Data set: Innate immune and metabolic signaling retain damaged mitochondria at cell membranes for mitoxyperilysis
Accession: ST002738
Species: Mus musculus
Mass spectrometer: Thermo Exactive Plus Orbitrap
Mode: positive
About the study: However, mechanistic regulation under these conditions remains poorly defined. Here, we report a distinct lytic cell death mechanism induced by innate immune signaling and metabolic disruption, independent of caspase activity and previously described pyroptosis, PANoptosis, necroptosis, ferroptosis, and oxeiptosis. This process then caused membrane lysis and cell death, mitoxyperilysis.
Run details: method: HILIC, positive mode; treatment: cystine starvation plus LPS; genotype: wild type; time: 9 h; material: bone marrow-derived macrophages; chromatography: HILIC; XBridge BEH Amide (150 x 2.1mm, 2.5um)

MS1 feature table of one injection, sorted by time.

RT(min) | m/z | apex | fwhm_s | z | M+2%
21.90 | 81.0445 | 1.7e6 | 10 | - | -
21.90 | 99.0550 | 1.5e6 | 10 | - | -
21.90 | 297.2774 | 1.0e6 | 10 | - | -
21.90 | 139.9877 | 7.7e5 | 10 | - | -
21.90 | 153.0895 | 6.9e5 | 10 | - | -
21.90 | 84.0442 | 3.7e5 | 10 | - | -
21.90 | 113.0706 | 3.5e5 | 12 | - | -
21.90 | 141.9831 | 3.4e5 | 10 | - | -
21.90 | 125.0706 | 3.3e5 | 17 | - | -
21.90 | 269.2464 | 2.7e5 | 10 | - | -
21.90 | 418.1975 | 2.6e5 | 10 | - | -
21.90 | 112.0503 | 2.4e5 | 15 | - | -
21.90 | 101.0707 | 2.3e5 | 10 | - | -
21.98 | 544.2342 | 6.7e5 | 7 | - | -
21.98 | 272.1709 | 6.7e5 | 10 | - | -
22.02 | 250.0927 | 8.9e5 | 10 | 1 | -
22.02 | 298.0958 | 6.8e5 | 12 | - | -
22.02 | 461.7137 | 6.3e5 | 7 | - | -
22.02 | 244.1649 | 5.9e5 | 15 | - | -
22.02 | 320.0776 | 5.3e5 | 10 | 1 | -
22.02 | 136.0616 | 4.6e5 | 185 | - | -
22.02 | 396.1963 | 3.2e5 | 7 | - | -
22.02 | 400.1408 | 2.3e5 | 10 | - | -
22.10 | 297.2777 | 1.5e6 | 7 | - | -
22.10 | 85.0759 | 1.2e6 | 10 | - | -
22.10 | 102.0548 | 1.2e6 | 10 | - | -
22.10 | 83.0602 | 1.2e6 | 10 | - | -
22.10 | 99.0551 | 1.0e6 | 10 | - | -
22.10 | 81.0446 | 1.0e6 | 10 | - | -
22.10 | 111.0790 | 9.3e5 | 20 | - | -
22.10 | 87.0915 | 8.7e5 | 10 | - | -
22.10 | 101.0708 | 6.2e5 | 10 | - | -
22.10 | 140.0816 | 5.9e5 | 17 | - | -
22.10 | 145.0969 | 4.5e5 | 7 | - | -
22.10 | 269.2466 | 4.0e5 | 7 | - | -
22.10 | 113.0707 | 3.6e5 | 10 | - | -
22.10 | 196.1189 | 3.4e5 | 34 | - | -
22.10 | 161.0820 | 2.8e5 | 20 | - | -
22.10 | 153.0895 | 2.1e5 | 20 | - | -
22.14 | 282.1779 | 4.6e5 | 10 | - | -
